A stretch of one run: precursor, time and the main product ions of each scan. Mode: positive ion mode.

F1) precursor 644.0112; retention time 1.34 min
255.107  6%
325.200  7%
327.221  8%
339.180  8%
341.204  7%
517.996  11%
562.016  6%
602.023  54%
622.033  14%
644.011  100%

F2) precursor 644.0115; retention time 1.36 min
325.209  11%
327.216  8%
455.981  7%
518.005  7%
582.010  7%
602.024  80%
603.020  10%
622.030  9%
637.991  7%
644.011  100%

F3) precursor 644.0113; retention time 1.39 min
325.201  12%
327.185  8%
367.042  6%
540.003  6%
562.011  6%
602.021  51%
603.027  8%
622.030  11%
641.011  5%
644.011  100%

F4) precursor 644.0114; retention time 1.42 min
327.201  6%
517.994  11%
540.010  7%
582.015  14%
602.023  74%
603.031  6%
622.046  9%
623.036  6%
637.982  12%
644.011  100%

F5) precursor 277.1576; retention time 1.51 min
84.931  12%
103.027  12%
105.043  100%
106.046  16%
173.089  5%
194.920  6%
203.922  5%
212.931  6%
230.942  6%
277.157  54%

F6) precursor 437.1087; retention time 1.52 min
242.140  24%
278.117  52%
284.164  22%
301.190  72%
302.194  19%
320.139  21%
337.170  100%
338.172  18%
339.168  33%
355.183  16%

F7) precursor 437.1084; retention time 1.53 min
236.069  13%
242.142  24%
278.119  33%
284.162  16%
301.191  62%
302.194  16%
320.143  25%
337.169  100%
339.168  27%
419.095  13%

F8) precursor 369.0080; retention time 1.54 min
107.058  10%
146.059  18%
266.983  10%
276.971  9%
283.026  8%
294.192  9%
309.211  8%
312.206  100%
313.211  10%
355.065  9%

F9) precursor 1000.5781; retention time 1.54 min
150.071  27%
168.084  13%
181.114  14%
209.112  23%
386.202  62%
387.198  12%
982.566  100%
983.579  58%
984.574  16%
1000.575  16%

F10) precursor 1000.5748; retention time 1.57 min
150.070  15%
209.112  29%
386.199  78%
387.205  27%
622.030  17%
644.015  13%
982.571  100%
983.571  68%
984.570  21%
1000.583  14%

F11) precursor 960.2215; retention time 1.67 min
339.183  81%
340.185  11%
341.198  38%
342.207  9%
343.213  12%
344.220  4%
357.197  8%
622.024  6%
644.010  100%
645.012  21%

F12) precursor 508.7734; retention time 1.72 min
70.034  13%
140.084  77%
150.069  100%
151.073  14%
168.082  37%
215.102  13%
243.099  26%
261.145  11%
352.175  14%
499.768  14%

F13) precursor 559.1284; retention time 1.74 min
101.033  21%
255.085  6%
290.855  8%
292.851  11%
428.854  8%
429.851  7%
430.849  30%
431.833  7%
432.846  17%
559.130  100%

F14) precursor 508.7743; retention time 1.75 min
70.033  15%
140.085  58%
150.070  100%
168.081  43%
169.085  15%
243.099  16%
295.155  11%
334.167  12%
499.766  13%
500.268  14%

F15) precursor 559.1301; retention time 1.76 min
224.923  4%
242.134  7%
247.142  4%
292.852  4%
425.115  4%
429.841  5%
430.848  9%
432.850  14%
475.104  4%
559.127  100%

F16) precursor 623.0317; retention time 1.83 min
331.944  9%
393.965  18%
413.970  10%
415.966  11%
455.983  16%
475.990  17%
477.986  29%
540.004  81%
558.015  24%
623.032  100%

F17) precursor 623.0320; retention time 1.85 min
331.944  11%
393.963  17%
413.971  13%
415.966  11%
455.983  16%
475.989  20%
477.986  34%
540.004  89%
558.016  28%
623.032  100%

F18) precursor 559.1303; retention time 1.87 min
188.127  4%
356.904  4%
359.208  5%
388.884  4%
465.232  5%
559.129  100%

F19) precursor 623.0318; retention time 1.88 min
331.944  10%
393.963  18%
413.971  12%
415.966  12%
455.982  16%
475.989  18%
477.986  33%
540.004  80%
558.015  26%
623.031  100%

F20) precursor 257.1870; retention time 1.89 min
83.031  5%
84.929  9%
103.030  11%
105.043  84%
116.948  5%
153.118  5%
158.908  10%
187.103  28%
188.906  5%
257.187  100%

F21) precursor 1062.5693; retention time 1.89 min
150.069  3%
420.187  3%
622.019  2%
644.013  3%
1044.556  15%
1045.559  10%
1046.561  3%
1059.260  6%
1060.266  3%
1062.570  100%

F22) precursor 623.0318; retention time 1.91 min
331.944  10%
393.964  17%
413.971  12%
415.965  13%
455.982  17%
475.990  17%
477.986  31%
540.004  82%
558.016  26%
623.032  100%

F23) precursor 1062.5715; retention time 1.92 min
420.183  4%
622.020  1%
644.007  2%
1000.529  1%
1044.555  9%
1045.562  7%
1046.575  3%
1059.239  2%
1060.250  3%
1062.567  100%

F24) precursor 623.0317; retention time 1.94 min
331.944  9%
393.965  17%
413.971  12%
415.967  11%
455.982  15%
475.991  18%
477.986  32%
540.004  86%
558.015  29%
623.031  100%

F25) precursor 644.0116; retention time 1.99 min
307.089  7%
327.218  9%
328.214  9%
517.999  7%
560.761  6%
582.029  9%
602.025  58%
603.024  12%
622.040  17%
644.015  100%

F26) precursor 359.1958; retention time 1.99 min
143.064  4%
177.069  100%
178.074  6%
188.900  6%
207.082  10%
220.922  3%
243.125  4%
253.126  4%
270.962  3%
357.196  4%

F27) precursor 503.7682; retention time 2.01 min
112.061  12%
114.064  13%
142.065  16%
150.069  100%
151.070  12%
178.068  14%
240.128  7%
341.689  9%
424.225  8%
430.233  13%

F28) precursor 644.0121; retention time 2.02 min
239.032  6%
325.204  7%
327.222  7%
341.198  5%
357.201  5%
512.137  5%
602.022  42%
603.038  6%
622.039  6%
644.012  100%

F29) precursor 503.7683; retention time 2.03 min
120.055  19%
142.063  15%
150.069  100%
151.072  15%
167.060  7%
178.066  16%
243.122  10%
268.115  11%
341.687  14%
430.233  11%

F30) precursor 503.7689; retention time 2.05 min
114.067  12%
120.056  10%
142.064  18%
150.070  100%
151.070  14%
178.065  10%
409.205  8%
424.227  8%
430.231  19%
430.729  11%

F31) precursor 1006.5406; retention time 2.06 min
150.068  3%
325.137  2%
383.042  2%
385.043  4%
420.184  2%
622.029  2%
644.011  4%
990.540  2%
1004.249  4%
1006.545  100%

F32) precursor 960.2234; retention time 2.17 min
226.939  4%
288.919  4%
337.174  7%
339.184  86%
340.188  14%
341.200  39%
342.202  4%
357.195  15%
644.013  100%
645.008  20%

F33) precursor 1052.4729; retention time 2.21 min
209.111  31%
227.986  26%
464.113  76%
465.116  21%
466.115  77%
1034.462  67%
1035.468  39%
1036.468  100%
1037.467  34%
1052.465  37%

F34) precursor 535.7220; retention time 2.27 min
114.066  28%
129.078  15%
142.064  25%
215.101  38%
227.986  78%
229.984  100%
243.099  34%
308.148  15%
339.060  12%
341.058  13%

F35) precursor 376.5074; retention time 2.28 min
120.058  10%
130.978  24%
149.061  12%
227.985  100%
229.984  93%
230.987  10%
267.065  14%
268.104  11%
339.185  9%
374.202  10%

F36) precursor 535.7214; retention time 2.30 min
114.065  42%
120.056  12%
129.079  24%
142.064  55%
215.101  38%
220.116  13%
227.986  93%
229.985  100%
243.098  34%
308.151  13%

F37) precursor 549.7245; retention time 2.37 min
91.026  31%
114.065  27%
119.024  100%
142.064  42%
227.985  46%
229.983  58%
339.680  19%
490.827  19%
535.725  25%
547.904  36%

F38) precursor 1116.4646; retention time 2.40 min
227.985  4%
229.987  3%
498.095  5%
644.021  3%
1096.453  18%
1097.457  10%
1098.458  10%
1099.451  8%
1114.463  75%
1116.465  100%

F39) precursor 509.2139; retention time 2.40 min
166.066  75%
324.119  22%
340.131  18%
429.157  13%
450.670  21%
451.174  15%
487.196  17%
500.211  10%
500.708  14%
509.213  100%

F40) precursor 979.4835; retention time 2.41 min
166.067  24%
215.103  19%
243.099  35%
268.115  10%
311.150  12%
409.203  9%
436.181  100%
437.186  18%
961.471  24%
962.470  14%

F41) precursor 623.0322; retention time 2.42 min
331.945  9%
393.963  19%
413.972  11%
415.967  11%
455.984  15%
475.990  19%
477.985  30%
540.004  80%
558.016  27%
623.032  100%

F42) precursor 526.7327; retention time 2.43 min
112.061  21%
142.064  43%
150.070  20%
227.987  100%
229.986  76%
255.982  19%
257.979  22%
341.691  23%
375.068  18%
409.209  19%

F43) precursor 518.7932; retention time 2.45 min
114.066  13%
120.055  6%
140.083  13%
142.064  20%
150.070  100%
168.083  9%
178.068  7%
308.151  7%
356.711  10%
445.758  6%

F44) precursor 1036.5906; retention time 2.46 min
150.070  3%
420.170  3%
644.010  3%
1016.536  5%
1017.539  3%
1019.540  4%
1032.559  5%
1033.557  5%
1034.573  3%
1036.591  100%

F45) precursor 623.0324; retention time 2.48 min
331.945  10%
393.964  17%
413.970  12%
415.967  11%
455.982  16%
475.991  19%
477.985  33%
540.004  85%
558.016  27%
623.032  100%

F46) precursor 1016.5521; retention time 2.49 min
150.069  18%
168.082  25%
243.099  32%
334.168  19%
420.185  89%
421.190  23%
998.542  100%
999.544  63%
1000.553  23%
1016.557  9%

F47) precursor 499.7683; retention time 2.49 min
129.078  17%
140.085  100%
150.071  62%
168.082  31%
181.079  23%
215.099  30%
216.103  12%
243.097  17%
251.124  43%
295.154  16%

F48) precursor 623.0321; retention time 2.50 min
393.964  18%
413.971  12%
415.967  11%
455.982  16%
475.990  17%
477.986  29%
540.004  81%
541.008  9%
558.015  24%
623.032  100%

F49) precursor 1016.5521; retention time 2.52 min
140.085  20%
150.068  26%
168.081  21%
243.101  25%
334.166  27%
420.187  79%
421.190  21%
998.543  100%
999.543  79%
1000.542  19%

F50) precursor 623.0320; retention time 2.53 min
393.964  18%
413.971  10%
415.966  10%
455.983  16%
475.989  19%
477.985  33%
540.004  83%
541.008  10%
558.015  28%
623.031  100%

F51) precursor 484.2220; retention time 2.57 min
150.069  65%
274.132  51%
323.139  16%
346.141  14%
403.670  11%
425.680  12%
475.216  20%
475.722  11%
482.319  15%
484.223  100%

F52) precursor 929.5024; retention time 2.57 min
150.069  24%
181.114  19%
209.112  40%
268.116  11%
295.153  10%
386.200  100%
387.204  26%
409.201  16%
911.491  22%
912.496  13%

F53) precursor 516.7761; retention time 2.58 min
70.034  11%
120.055  13%
140.085  50%
150.070  100%
151.074  12%
168.081  35%
178.069  16%
287.150  11%
443.238  12%
507.773  14%

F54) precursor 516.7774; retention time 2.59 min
70.034  20%
120.055  11%
140.084  49%
150.069  100%
151.070  11%
168.081  33%
178.066  15%
345.691  10%
507.771  12%
508.272  11%

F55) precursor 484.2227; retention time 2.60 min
130.980  2%
150.069  9%
274.133  3%
324.136  1%
421.143  3%
459.170  2%
475.218  2%
475.722  2%
482.322  100%
484.221  10%

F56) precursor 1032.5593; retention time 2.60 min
140.083  3%
148.998  2%
150.069  2%
334.172  2%
420.185  3%
435.214  3%
988.537  2%
1029.508  2%
1030.544  5%
1032.556  100%

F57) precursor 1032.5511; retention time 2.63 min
209.108  9%
308.146  9%
420.181  11%
421.188  7%
464.112  10%
622.036  8%
1016.451  18%
1018.441  12%
1030.532  7%
1032.540  100%

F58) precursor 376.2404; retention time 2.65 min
81.039  12%
87.015  26%
95.057  15%
105.041  11%
119.061  8%
123.056  17%
135.057  9%
146.096  100%
330.915  11%
376.241  62%

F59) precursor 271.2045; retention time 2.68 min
103.028  5%
105.043  79%
136.900  2%
148.987  2%
165.115  3%
167.132  10%
176.918  2%
201.120  20%
202.124  3%
271.204  100%

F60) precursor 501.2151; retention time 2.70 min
150.069  87%
151.072  12%
308.117  49%
309.120  11%
340.133  14%
442.674  15%
479.202  13%
492.209  19%
492.712  12%
501.214  100%

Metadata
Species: Cyanobacteria
Instrument: maXis
Method: C18 reversed phase, ESI, maXis Q-TOF
Data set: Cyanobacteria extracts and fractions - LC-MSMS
